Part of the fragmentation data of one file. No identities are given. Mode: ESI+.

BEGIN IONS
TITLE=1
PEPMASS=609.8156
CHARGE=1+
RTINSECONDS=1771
70.066 8
100.113 3
178.055 4
208.139 4
233.126 4
277.998 2
320.196 3
355.064 2
357.094 3
380.110 2
386.108 4
395.236 4
402.096 2
447.707 4
451.717 3
518.958 3
549.184 3
560.774 3
577.006 4
584.744 5
587.313 3
588.215 4
591.994 4
592.480 4
595.306 2
597.883 4
601.306 10
609.813 100
END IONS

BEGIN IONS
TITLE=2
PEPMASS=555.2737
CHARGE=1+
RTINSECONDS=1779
86.096 13
110.071 9
115.960 9
116.072 6
120.079 25
121.084 44
155.077 6
173.125 6
203.103 28
234.118 9
235.107 11
252.964 10
294.164 7
367.223 7
384.259 6
399.197 9
400.207 7
412.202 14
439.200 6
440.199 8
441.188 8
481.212 8
498.719 9
510.210 8
524.717 8
527.308 100
528.685 14
536.264 11
END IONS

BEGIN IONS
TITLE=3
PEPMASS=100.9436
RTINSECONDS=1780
44.050 13
55.055 9
55.935 34
56.943 4
72.937 100
END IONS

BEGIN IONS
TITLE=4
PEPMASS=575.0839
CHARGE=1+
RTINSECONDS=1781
70.062 7
221.078 11
233.024 8
266.015 10
273.110 12
323.032 10
335.018 8
340.040 21
347.020 11
348.996 8
353.036 8
355.057 22
378.183 16
381.035 14
398.065 15
399.052 100
412.870 12
442.235 6
459.070 27
460.070 12
469.050 11
470.196 7
471.062 6
487.069 8
496.737 8
502.935 8
503.742 15
515.066 13
END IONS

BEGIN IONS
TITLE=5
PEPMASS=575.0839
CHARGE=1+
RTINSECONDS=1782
86.094 19
115.957 14
133.066 20
176.116 11
220.063 9
227.175 19
260.076 9
264.993 12
277.012 20
286.023 12
295.020 11
301.006 11
323.038 17
340.034 26
355.060 48
370.818 9
375.008 13
381.033 15
399.053 100
446.241 10
451.243 13
459.067 50
460.710 10
476.068 12
485.045 11
502.306 9
511.550 27
515.454 20
END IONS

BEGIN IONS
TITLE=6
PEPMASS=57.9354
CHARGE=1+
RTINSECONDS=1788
41.039 11
42.034 44
43.043 18
57.935 100
END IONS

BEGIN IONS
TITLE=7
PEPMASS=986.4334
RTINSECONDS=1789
187.101 3
351.069 3
369.151 1
395.152 2
449.052 2
481.696 3
517.666 4
626.195 3
856.705 1
906.471 3
923.107 2
926.429 1
927.446 1
929.395 1
937.685 1
938.404 2
948.403 2
950.404 1
950.462 1
963.391 3
965.456 1
966.417 16
966.838 2
967.335 1
967.432 2
977.852 5
983.879 4
986.426 100
END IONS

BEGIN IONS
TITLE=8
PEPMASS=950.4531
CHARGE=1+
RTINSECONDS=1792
184.092 7
365.109 8
434.215 5
464.032 7
475.842 9
482.184 6
497.191 8
600.142 10
665.818 5
757.654 13
777.373 5
785.367 5
809.127 7
823.116 21
831.071 11
889.161 14
899.628 16
901.214 25
904.470 12
905.463 20
917.429 5
926.448 5
928.383 11
929.349 16
933.428 5
936.129 7
942.853 13
950.446 100
END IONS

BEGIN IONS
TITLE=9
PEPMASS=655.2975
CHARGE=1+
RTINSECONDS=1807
110.069 7
166.060 10
205.104 8
251.148 29
252.151 18
342.155 7
405.170 11
438.227 9
439.229 7
459.205 7
542.220 8
568.275 11
570.218 12
617.786 7
625.257 12
625.759 13
627.315 6
631.264 7
631.767 7
631.793 8
635.310 8
637.298 26
638.297 13
640.259 8
640.775 11
641.263 6
646.259 8
655.301 100
END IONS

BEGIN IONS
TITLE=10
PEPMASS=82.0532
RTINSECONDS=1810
54.035 100
55.042 8
67.041 29
END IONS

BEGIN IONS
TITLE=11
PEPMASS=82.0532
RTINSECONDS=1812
54.034 100
55.042 62
67.042 33
82.052 20
END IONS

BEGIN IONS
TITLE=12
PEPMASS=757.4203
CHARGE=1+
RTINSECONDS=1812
251.147 3
297.154 4
581.094 7
606.339 6
606.834 19
607.319 6
607.829 10
613.249 4
617.321 6
632.793 12
634.292 10
642.281 11
648.751 7
653.770 6
655.386 5
657.702 5
677.692 3
684.287 3
690.199 4
697.219 3
700.681 8
707.858 3
714.385 4
715.408 3
716.737 13
719.283 5
728.199 3
757.415 100
END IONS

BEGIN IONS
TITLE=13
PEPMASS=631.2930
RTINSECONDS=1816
70.066 7
86.094 6
110.070 12
166.058 10
175.112 6
201.119 6
251.150 15
488.321 5
492.209 10
498.213 5
506.212 6
507.224 4
562.254 4
573.791 4
591.804 10
604.292 5
608.270 5
612.293 5
612.805 13
613.305 10
614.315 7
616.785 11
617.283 17
621.315 6
621.812 46
622.317 27
623.284 6
631.287 100
END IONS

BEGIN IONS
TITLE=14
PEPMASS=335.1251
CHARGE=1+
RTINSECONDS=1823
44.051 22
69.071 17
86.095 12
111.116 11
115.070 9
129.102 19
131.074 7
167.071 20
181.996 11
189.074 24
189.103 9
202.959 8
219.864 7
227.115 12
232.045 8
241.099 18
249.837 9
255.111 100
256.110 27
259.083 10
266.077 8
275.099 17
283.103 21
289.067 12
290.022 28
317.134 15
318.111 14
324.135 7
END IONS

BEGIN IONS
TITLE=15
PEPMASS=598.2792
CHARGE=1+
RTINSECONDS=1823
54.042 5
86.095 14
167.031 4
205.141 4
207.087 3
217.092 4
224.102 2
241.102 2
251.151 3
252.146 4
254.143 4
284.129 4
420.222 3
423.189 3
441.171 2
458.187 3
482.224 2
506.162 3
533.780 3
536.749 5
549.252 3
554.196 3
567.938 5
583.811 3
584.329 2
588.808 2
589.303 3
598.274 100
END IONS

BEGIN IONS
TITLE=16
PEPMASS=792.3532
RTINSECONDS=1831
110.068 4
251.149 18
474.145 4
508.224 7
508.721 6
543.223 4
566.262 5
602.286 4
606.325 13
606.831 4
615.285 3
617.227 4
618.272 5
618.312 5
624.286 5
624.786 4
632.786 14
633.289 100
633.792 50
634.291 15
716.996 3
782.822 3
783.241 4
END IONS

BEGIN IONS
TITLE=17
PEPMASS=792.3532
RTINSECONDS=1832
112.087 4
204.083 4
251.155 7
253.160 5
372.990 4
396.161 9
508.216 14
509.213 9
555.137 4
585.120 4
606.330 16
606.832 6
624.281 10
624.792 8
625.800 7
628.776 6
632.784 11
633.287 100
633.791 84
634.215 5
634.289 14
648.759 5
671.638 5
671.692 6
680.372 4
692.080 4
719.865 8
775.248 6
END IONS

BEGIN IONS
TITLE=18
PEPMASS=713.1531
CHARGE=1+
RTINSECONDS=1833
70.067 34
127.071 12
175.117 40
311.155 12
363.095 10
393.196 8
408.164 30
426.927 6
462.118 9
484.993 20
499.128 10
519.065 13
557.170 8
583.253 7
595.807 17
614.304 43
642.322 6
654.750 25
657.735 10
662.282 42
677.128 100
678.080 21
678.124 17
685.264 9
686.155 11
689.698 8
692.969 16
695.372 8
END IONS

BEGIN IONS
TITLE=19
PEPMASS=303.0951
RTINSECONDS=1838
110.071 7
121.044 6
131.068 6
137.056 11
145.026 13
146.062 11
149.063 8
153.018 94
154.020 9
163.056 8
165.071 11
177.055 100
178.057 14
179.033 20
180.866 7
186.096 9
201.107 10
203.013 8
222.912 9
228.078 14
228.104 5
229.099 8
240.794 6
246.066 6
257.101 35
285.086 9
285.113 16
303.095 8
END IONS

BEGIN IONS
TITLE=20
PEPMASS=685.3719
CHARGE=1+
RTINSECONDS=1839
70.064 8
87.079 7
116.069 5
121.085 8
226.155 5
244.164 24
281.048 5
295.143 6
296.088 6
308.157 6
353.133 5
358.777 6
391.225 8
440.205 5
507.367 7
542.996 6
617.331 9
633.760 10
637.134 3
646.656 7
650.339 3
651.266 4
657.799 7
669.335 4
670.675 5
673.207 6
676.756 5
685.371 100
END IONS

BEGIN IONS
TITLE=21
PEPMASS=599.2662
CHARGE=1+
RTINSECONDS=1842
113.965 4
156.074 2
165.078 4
169.093 4
183.110 7
189.045 3
208.139 4
245.103 3
246.135 3
293.137 6
303.075 3
303.141 3
311.151 3
321.128 4
339.092 4
389.062 4
423.070 7
440.466 7
447.949 3
476.174 3
478.268 5
480.141 2
494.783 6
507.259 4
555.339 2
581.780 4
584.252 6
599.263 100
END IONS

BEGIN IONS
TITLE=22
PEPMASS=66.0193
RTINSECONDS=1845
40.026 100
64.025 49
END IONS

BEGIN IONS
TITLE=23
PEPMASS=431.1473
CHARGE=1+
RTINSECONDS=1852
82.071 4
86.095 17
87.101 4
95.085 4
105.070 7
114.051 5
142.938 100
149.059 4
160.093 5
181.049 5
183.061 3
191.967 4
192.978 3
203.175 3
221.022 5
233.817 4
251.155 4
260.096 7
267.047 3
269.102 4
283.090 5
288.198 5
289.103 5
326.023 4
355.032 3
357.652 4
413.154 3
END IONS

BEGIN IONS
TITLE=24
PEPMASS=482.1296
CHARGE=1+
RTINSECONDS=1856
86.059 16
100.110 18
110.070 24
111.026 14
116.065 9
130.061 25
145.084 12
152.069 13
181.065 9
183.117 20
199.107 14
231.115 24
232.132 9
253.192 100
254.192 15
289.042 10
325.121 18
326.128 10
334.195 9
342.662 11
343.132 18
406.085 13
424.100 12
428.995 13
436.250 17
441.123 8
464.171 11
472.260 29
END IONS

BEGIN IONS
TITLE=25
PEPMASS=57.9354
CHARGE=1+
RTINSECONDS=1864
42.034 26
43.042 11
55.935 4
57.935 100
END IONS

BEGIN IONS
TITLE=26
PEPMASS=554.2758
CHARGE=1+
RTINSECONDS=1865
70.065 25
86.098 14
137.078 5
146.045 8
157.097 8
168.084 5
182.968 6
186.091 5
200.130 6
263.138 100
263.790 5
264.146 8
274.114 12
342.106 8
349.227 5
350.166 19
361.189 7
460.391 10
470.260 9
490.992 8
509.070 6
518.285 7
518.757 10
518.783 8
520.678 5
534.896 5
540.292 45
540.802 25
END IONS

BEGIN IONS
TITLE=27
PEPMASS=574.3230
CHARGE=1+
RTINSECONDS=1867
70.066 57
73.082 28
86.098 42
110.069 26
123.043 22
126.054 39
171.110 75
197.122 27
199.105 53
211.140 63
227.104 23
238.047 22
287.040 22
296.161 36
363.235 23
365.219 30
376.219 49
409.245 30
454.220 29
473.275 48
474.274 21
479.029 24
497.300 27
498.203 23
502.265 42
509.988 23
514.244 32
574.317 100
END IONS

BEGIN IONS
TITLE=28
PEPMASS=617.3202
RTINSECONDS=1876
60.044 3
136.073 3
175.117 14
186.070 2
201.119 6
225.154 3
234.120 4
249.105 3
256.119 3
286.171 4
296.147 6
307.042 4
313.178 5
320.107 3
401.279 3
441.268 5
506.938 2
517.779 3
535.111 4
560.778 6
563.146 6
574.068 5
581.063 4
595.307 4
603.732 5
608.293 5
608.814 3
617.320 100
END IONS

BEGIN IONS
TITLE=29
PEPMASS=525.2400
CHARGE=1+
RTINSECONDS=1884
86.097 100
113.078 14
120.079 8
136.075 18
157.093 25
201.118 25
202.998 11
229.115 11
251.162 11
263.100 39
263.136 26
264.103 10
279.117 11
291.050 12
293.171 19
298.127 21
313.103 16
317.102 11
329.091 11
330.181 10
331.117 10
362.152 9
425.090 14
428.306 9
443.098 11
479.149 11
493.117 10
507.122 12
END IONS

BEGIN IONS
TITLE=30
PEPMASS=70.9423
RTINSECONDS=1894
41.040 13
42.033 26
53.939 100
55.935 34
68.046 5
70.942 38
END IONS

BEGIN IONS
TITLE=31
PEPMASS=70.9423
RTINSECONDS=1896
42.035 71
42.985 16
53.040 34
53.939 21
54.044 10
55.936 100
68.050 22
70.943 66
END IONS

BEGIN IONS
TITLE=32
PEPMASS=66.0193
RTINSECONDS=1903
65.945 1
65.966 100
66.047 18
END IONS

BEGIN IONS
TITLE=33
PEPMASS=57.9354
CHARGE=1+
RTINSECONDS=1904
42.034 36
42.254 2
43.042 9
57.935 100
END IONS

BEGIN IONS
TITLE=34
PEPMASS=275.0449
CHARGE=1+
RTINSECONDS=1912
53.041 7
86.006 13
100.934 13
107.047 9
116.052 15
132.011 26
133.067 8
137.962 8
139.040 14
144.044 100
152.871 4
156.892 5
157.104 8
157.887 5
160.998 9
162.877 5
163.036 3
166.872 4
167.876 9
200.912 6
202.889 8
210.889 5
214.056 4
247.112 8
257.139 10
258.066 4
END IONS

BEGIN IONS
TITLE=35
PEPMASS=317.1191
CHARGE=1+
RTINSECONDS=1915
69.068 8
96.936 13
99.959 6
112.020 12
140.013 12
141.054 6
149.061 6
158.027 15
160.041 8
173.080 10
173.130 7
177.944 9
185.036 12
203.066 8
204.043 6
225.027 9
236.911 5
240.968 6
243.057 16
243.095 7
253.100 100
271.114 6
272.109 8
272.915 9
281.260 11
299.105 13
299.199 10
299.231 6
END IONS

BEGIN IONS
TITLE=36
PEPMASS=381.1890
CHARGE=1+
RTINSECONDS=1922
57.071 52
71.050 63
83.047 98
83.085 58
95.085 99
100.114 77
129.098 77
137.055 40
139.111 76
141.049 44
147.081 73
152.999 59
168.108 67
171.109 42
191.067 79
191.106 55
193.081 55
195.084 65
205.132 64
209.103 47
214.143 100
249.108 65
267.116 97
281.221 47
288.015 89
329.780 92
335.731 84
381.187 92
END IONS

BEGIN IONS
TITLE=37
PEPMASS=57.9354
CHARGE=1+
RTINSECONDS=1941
42.035 18
43.041 10
43.858 2
55.934 8
56.051 2
57.935 100
END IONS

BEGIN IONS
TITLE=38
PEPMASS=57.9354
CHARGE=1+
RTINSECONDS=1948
42.035 41
42.060 1
43.043 28
55.934 12
57.935 100
END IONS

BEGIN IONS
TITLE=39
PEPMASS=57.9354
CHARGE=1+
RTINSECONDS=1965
41.348 1
42.034 28
42.433 1
43.019 2
43.040 1
55.935 4
56.048 2
57.935 100
END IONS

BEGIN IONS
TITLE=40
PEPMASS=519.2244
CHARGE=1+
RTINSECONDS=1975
84.046 5
86.096 23
87.043 16
89.062 4
147.062 10
148.061 4
157.078 4
171.020 4
173.092 5
176.118 6
195.098 7
211.137 5
245.124 8
272.200 6
273.121 19
281.048 8
282.049 4
291.137 15
313.173 5
350.206 10
367.139 5
415.029 9
421.076 6
430.184 6
469.110 7
501.206 6
503.216 6
519.222 100
END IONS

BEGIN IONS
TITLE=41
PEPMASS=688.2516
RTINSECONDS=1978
155.079 4
228.065 3
255.108 6
278.173 8
279.108 4
323.099 13
324.105 3
355.124 100
356.115 80
527.064 3
597.275 5
601.830 4
616.042 4
END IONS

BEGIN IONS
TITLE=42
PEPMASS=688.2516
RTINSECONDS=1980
101.073 4
214.907 6
240.126 8
297.141 7
301.109 4
323.097 41
324.097 11
332.157 6
335.131 7
355.126 100
356.122 57
357.128 6
357.197 3
475.994 7
481.276 4
531.214 4
609.020 4
613.183 8
633.959 5
648.011 4
657.042 4
660.213 6
673.302 7
END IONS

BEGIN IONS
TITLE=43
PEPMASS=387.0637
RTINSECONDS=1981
72.080 8
95.045 9
104.105 6
109.105 8
123.040 8
123.078 14
155.065 12
211.165 12
213.166 7
213.994 6
255.115 6
259.997 6
268.041 12
268.897 6
280.820 7
293.118 9
298.192 7
299.142 13
309.029 6
312.030 10
323.132 8
326.077 14
337.027 100
341.166 6
355.035 8
355.119 13
369.050 25
387.068 6
END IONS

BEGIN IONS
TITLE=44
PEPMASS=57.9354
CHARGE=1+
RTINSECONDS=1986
40.028 6
42.034 38
43.042 35
55.934 2
57.936 100
END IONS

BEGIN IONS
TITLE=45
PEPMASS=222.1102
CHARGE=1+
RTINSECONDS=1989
57.069 100
66.005 13
84.959 30
100.929 50
135.046 51
147.083 38
158.089 88
160.860 68
160.911 95
162.038 28
173.919 33
173.977 61
180.015 32
198.790 18
204.045 30
204.072 30
207.120 44
END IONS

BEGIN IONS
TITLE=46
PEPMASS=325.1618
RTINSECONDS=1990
43.018 40
72.080 58
74.934 80
104.106 44
107.050 59
109.045 43
109.101 64
121.062 76
121.100 46
145.063 45
151.033 39
176.106 61
181.082 59
187.111 52
203.104 88
209.053 68
211.106 73
219.132 86
226.175 46
241.024 51
243.092 40
249.105 50
250.023 42
255.109 100
266.095 61
267.119 52
292.080 61
325.163 79
END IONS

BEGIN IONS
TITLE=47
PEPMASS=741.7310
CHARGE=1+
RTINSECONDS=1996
86.098 3
113.089 2
145.058 3
183.145 3
186.851 2
257.169 2
355.122 2
372.096 2
404.231 2
426.200 2
452.235 2
553.252 2
555.639 2
618.814 3
629.833 2
633.855 1
639.534 3
643.609 4
656.345 2
693.709 4
694.037 2
694.368 2
694.721 2
714.424 5
730.399 3
735.713 3
736.042 4
741.727 100
END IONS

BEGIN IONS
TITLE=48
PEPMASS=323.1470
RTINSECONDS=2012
43.018 41
70.065 65
72.081 100
97.062 39
97.090 54
107.084 76
110.068 61
111.081 40
122.099 47
127.075 96
135.112 37
161.097 39
165.086 48
180.904 53
183.039 38
183.077 41
207.093 43
210.085 95
211.092 51
212.000 43
217.118 54
221.114 68
231.095 68
239.014 75
249.103 56
287.008 72
289.257 45
312.214 38
END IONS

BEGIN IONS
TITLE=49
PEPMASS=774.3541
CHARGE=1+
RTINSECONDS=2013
69.068 8
70.066 4
86.098 8
127.085 4
201.100 11
231.053 5
274.180 5
280.097 8
388.096 24
396.256 6
445.000 9
473.185 16
474.186 7
476.131 5
501.184 20
502.178 7
572.213 100
629.565 5
643.257 28
659.812 5
665.262 6
675.323 16
684.733 11
702.058 12
720.628 4
734.357 11
747.391 5
756.295 4
END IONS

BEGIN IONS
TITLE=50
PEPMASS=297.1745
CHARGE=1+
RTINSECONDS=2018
52.938 22
52.947 36
57.069 27
69.071 23
84.958 27
113.962 100
115.957 24
129.017 39
143.084 17
149.971 16
151.020 36
155.985 25
157.100 28
162.881 23
169.005 35
170.891 21
171.111 25
175.107 17
183.080 29
197.132 23
198.874 21
211.034 17
229.115 16
251.179 44
252.986 30
265.017 52
269.150 32
279.167 72
END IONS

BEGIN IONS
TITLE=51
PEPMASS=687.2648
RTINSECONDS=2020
57.069 4
279.109 5
323.098 20
355.072 3
355.125 100
356.127 12
644.971 4
655.211 4
END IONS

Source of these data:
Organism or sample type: Homo sapiens
Instrument: 6545 Q-TOF LC/MS
Study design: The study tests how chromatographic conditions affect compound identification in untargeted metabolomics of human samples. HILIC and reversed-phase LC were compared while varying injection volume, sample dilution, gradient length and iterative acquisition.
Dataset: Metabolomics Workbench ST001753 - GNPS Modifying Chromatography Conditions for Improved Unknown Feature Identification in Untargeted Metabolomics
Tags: GNPS
Accession: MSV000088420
